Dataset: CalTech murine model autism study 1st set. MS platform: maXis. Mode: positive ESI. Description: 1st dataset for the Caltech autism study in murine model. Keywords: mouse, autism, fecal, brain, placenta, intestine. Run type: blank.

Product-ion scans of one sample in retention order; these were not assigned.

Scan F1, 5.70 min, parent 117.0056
87.003 : 48
95.009 : 29
113.965 : 30
117.006 : 100

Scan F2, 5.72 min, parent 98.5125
77.990 : 17
86.006 : 18
87.003 : 16
96.011 : 100
97.009 : 21

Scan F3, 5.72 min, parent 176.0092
107.004 : 14
116.004 : 15
117.074 : 8
119.053 : 18
125.011 : 39
136.958 : 10
137.001 : 10
146.007 : 100
147.004 : 25
148.001 : 8

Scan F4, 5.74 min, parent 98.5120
76.997 : 24
87.005 : 100
95.010 : 28
96.010 : 68

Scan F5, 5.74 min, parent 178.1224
101.004 : 100
107.002 : 10
119.051 : 6
133.028 : 10
134.074 : 7
134.955 : 6
146.003 : 16
147.003 : 11
147.123 : 9
178.124 : 69

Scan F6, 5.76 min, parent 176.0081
79.018 : 6
95.005 : 8
116.005 : 17
136.866 : 14
141.075 : 7
145.957 : 6
146.007 : 100
146.084 : 6
153.940 : 7
155.013 : 5

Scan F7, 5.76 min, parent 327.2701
77.004 : 16
95.018 : 22
96.092 : 16
136.975 : 11
206.880 : 12
249.254 : 11
250.275 : 11
285.216 : 10
306.976 : 10
327.270 : 100

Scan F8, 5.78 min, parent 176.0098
79.020 : 9
95.009 : 9
107.087 : 7
116.007 : 46
116.998 : 9
132.978 : 8
137.004 : 10
146.007 : 100
147.006 : 15
176.007 : 12

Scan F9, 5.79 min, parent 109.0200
76.997 : 42
86.006 : 84
87.007 : 79
95.011 : 39
96.010 : 100
97.987 : 40
99.011 : 60
103.848 : 45
105.013 : 85
107.019 : 51

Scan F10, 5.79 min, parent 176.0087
98.973 : 6
116.006 : 45
125.012 : 6
137.001 : 14
138.002 : 10
139.115 : 5
145.863 : 7
146.008 : 100
147.003 : 9
157.999 : 7

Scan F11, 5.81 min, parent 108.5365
77.000 : 62
77.990 : 71
87.005 : 100
91.954 : 50
94.014 : 65
94.997 : 67
96.011 : 50
98.018 : 90
107.020 : 65

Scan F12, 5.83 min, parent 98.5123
86.002 : 27
87.002 : 100
95.009 : 30
96.007 : 57
96.048 : 20

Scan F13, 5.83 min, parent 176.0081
76.998 : 12
116.005 : 92
116.994 : 14
125.009 : 56
135.946 : 12
137.004 : 25
140.994 : 10
146.006 : 100
147.007 : 53
176.008 : 21

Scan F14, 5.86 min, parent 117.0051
95.011 : 100
106.001 : 78
106.018 : 78
108.002 : 100
109.065 : 36
113.960 : 42

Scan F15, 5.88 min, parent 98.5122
87.004 : 100
88.025 : 33
88.953 : 26
95.009 : 45
96.006 : 81
96.969 : 19

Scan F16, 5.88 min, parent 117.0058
90.950 : 9
92.949 : 16
97.996 : 12
117.007 : 100

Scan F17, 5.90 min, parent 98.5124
77.994 : 6
87.004 : 100
96.010 : 31

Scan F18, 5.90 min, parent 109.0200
78.002 : 23
86.003 : 43
87.005 : 74
95.010 : 63
96.008 : 100
98.015 : 32
98.036 : 16
99.009 : 20
104.010 : 16
107.017 : 14

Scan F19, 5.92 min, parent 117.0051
75.029 : 15
105.019 : 15
105.998 : 23
110.959 : 8
117.007 : 100

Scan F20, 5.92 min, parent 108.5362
76.998 : 29
86.006 : 25
87.003 : 31
88.005 : 21
88.955 : 21
95.007 : 37
96.010 : 100
98.015 : 58
99.950 : 22
107.023 : 25

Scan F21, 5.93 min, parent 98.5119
78.000 : 22
87.005 : 100
88.021 : 20
95.012 : 31
96.009 : 68
97.012 : 41

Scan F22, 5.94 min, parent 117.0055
79.024 : 16
105.001 : 28
117.008 : 100

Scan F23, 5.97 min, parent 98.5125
79.012 : 12
86.005 : 26
87.004 : 96
96.009 : 100
97.009 : 8

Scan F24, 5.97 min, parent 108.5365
86.008 : 20
87.006 : 22
95.010 : 66
96.010 : 100
98.016 : 16
105.014 : 24

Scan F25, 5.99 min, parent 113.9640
90.942 : 41
108.013 : 34
108.962 : 38
113.962 : 100

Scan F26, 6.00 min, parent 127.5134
84.087 : 12
99.012 : 9
99.063 : 7
107.017 : 15
109.010 : 9
114.986 : 10
116.006 : 59
117.006 : 100
123.989 : 9
125.010 : 64

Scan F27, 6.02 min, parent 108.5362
86.003 : 16
87.003 : 70
95.011 : 44
96.007 : 100
97.025 : 11
98.017 : 28
100.137 : 6
105.016 : 11
107.019 : 10

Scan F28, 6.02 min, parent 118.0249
95.008 : 44
97.988 : 43
98.990 : 27
109.022 : 35
116.003 : 100

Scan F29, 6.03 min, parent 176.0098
97.099 : 7
106.999 : 12
115.053 : 9
125.011 : 11
134.978 : 8
138.996 : 8
146.006 : 100
152.935 : 7
155.005 : 12
169.005 : 8

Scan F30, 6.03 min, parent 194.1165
79.019 : 8
102.947 : 8
116.112 : 7
135.043 : 16
141.948 : 8
171.966 : 10
176.047 : 8
177.078 : 8
183.052 : 11
194.120 : 100

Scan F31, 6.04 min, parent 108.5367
86.007 : 29
86.997 : 21
95.010 : 57
96.007 : 100
99.003 : 21
99.016 : 41
105.015 : 19
107.014 : 47

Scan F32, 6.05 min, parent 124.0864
79.018 : 5
83.060 : 9
100.035 : 12
113.963 : 5
124.085 : 100

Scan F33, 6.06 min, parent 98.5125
86.006 : 32
87.006 : 60
88.024 : 39
90.012 : 28
92.919 : 17
95.010 : 100
96.010 : 95

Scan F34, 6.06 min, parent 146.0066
116.005 : 100
116.087 : 19
116.980 : 14
121.965 : 28
123.985 : 21
125.010 : 40
134.977 : 10
137.002 : 13
146.007 : 58

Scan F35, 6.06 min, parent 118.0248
79.018 : 59
96.009 : 79
100.072 : 68
109.017 : 79
115.002 : 100
115.993 : 65

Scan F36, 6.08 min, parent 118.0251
78.014 : 100
86.004 : 89

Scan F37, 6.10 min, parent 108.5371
77.000 : 27
81.070 : 20
86.005 : 36
87.003 : 51
90.948 : 17
96.010 : 100
98.016 : 16

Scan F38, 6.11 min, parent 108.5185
77.002 : 28
86.003 : 46
87.005 : 20
95.012 : 33
96.010 : 100
98.015 : 41
99.014 : 23
104.007 : 23

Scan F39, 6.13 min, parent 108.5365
79.021 : 39
86.002 : 10
87.005 : 100
95.010 : 80
96.006 : 30
99.019 : 35
105.012 : 25
106.022 : 25
106.099 : 35
107.015 : 23

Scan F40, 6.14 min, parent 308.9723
152.946 : 27
153.003 : 25
188.964 : 62
223.120 : 31
230.958 : 29
248.968 : 100
250.958 : 37
274.095 : 33
307.070 : 21
307.207 : 24

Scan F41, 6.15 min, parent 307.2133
137.008 : 48
152.947 : 19
153.005 : 19
171.015 : 71
175.075 : 19
188.973 : 40
214.985 : 21
239.110 : 24
248.967 : 43
307.212 : 100

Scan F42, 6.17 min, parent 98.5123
87.004 : 40
88.501 : 11
96.007 : 23
96.510 : 10
98.512 : 100

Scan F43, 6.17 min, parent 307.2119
137.011 : 55
153.004 : 19
171.013 : 100
188.966 : 28
223.119 : 57
239.075 : 18
239.111 : 31
248.972 : 35
305.245 : 43
307.213 : 99

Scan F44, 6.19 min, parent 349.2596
122.015 : 16
137.007 : 18
171.014 : 36
205.105 : 23
223.116 : 70
239.107 : 16
307.216 : 79
308.214 : 49
309.200 : 13
349.256 : 100

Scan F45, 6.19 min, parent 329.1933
121.015 : 23
137.008 : 20
153.003 : 51
171.014 : 100
223.119 : 37
239.117 : 20
251.096 : 17
307.215 : 93
308.212 : 26
329.190 : 62

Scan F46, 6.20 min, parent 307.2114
137.011 : 15
153.006 : 15
155.021 : 24
170.956 : 17
171.014 : 28
223.120 : 15
248.972 : 25
268.062 : 13
305.252 : 16
307.209 : 100

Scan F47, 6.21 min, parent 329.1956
137.006 : 16
139.024 : 13
155.022 : 17
171.013 : 41
223.124 : 13
239.112 : 10
286.965 : 10
307.216 : 100
308.219 : 15
327.273 : 23

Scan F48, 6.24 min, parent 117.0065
85.945 : 29
95.007 : 33
117.008 : 100

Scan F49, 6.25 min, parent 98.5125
87.005 : 100
90.948 : 46
95.001 : 25
96.013 : 56
96.999 : 27

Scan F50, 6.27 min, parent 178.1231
91.052 : 23
101.004 : 100
117.008 : 12
119.012 : 10
126.010 : 13
134.958 : 12
146.009 : 14
152.965 : 41
161.105 : 14
178.119 : 55

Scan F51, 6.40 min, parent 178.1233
80.058 : 7
101.001 : 68
101.070 : 7
120.047 : 8
134.956 : 11
152.963 : 6
168.962 : 5
169.010 : 10
178.124 : 100

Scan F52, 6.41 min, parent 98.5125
77.996 : 22
87.003 : 100
87.072 : 17
95.008 : 55
96.009 : 83
97.007 : 46

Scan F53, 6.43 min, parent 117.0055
93.034 : 21
107.009 : 29
115.024 : 19
117.003 : 100

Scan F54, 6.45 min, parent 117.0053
92.948 : 100

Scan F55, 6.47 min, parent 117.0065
74.940 : 40
78.013 : 36
93.948 : 21
95.010 : 35
106.998 : 55
117.004 : 100

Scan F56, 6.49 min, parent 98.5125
86.005 : 20
86.983 : 20
87.004 : 100
90.947 : 18
96.009 : 58

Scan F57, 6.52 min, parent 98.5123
87.004 : 85
88.955 : 14
95.010 : 22
96.008 : 100
97.007 : 18

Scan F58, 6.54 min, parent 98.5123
79.019 : 50
82.997 : 50
86.008 : 40
87.004 : 100
88.023 : 53
95.011 : 55
96.009 : 62

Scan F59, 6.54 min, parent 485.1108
90.978 : 6
223.070 : 6
227.035 : 9
252.936 : 5
255.019 : 7
296.944 : 6
322.104 : 6
330.877 : 6
439.021 : 6
485.115 : 100

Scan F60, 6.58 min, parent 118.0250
85.942 : 61
86.003 : 98
86.994 : 51
93.860 : 100
107.025 : 85
116.010 : 88
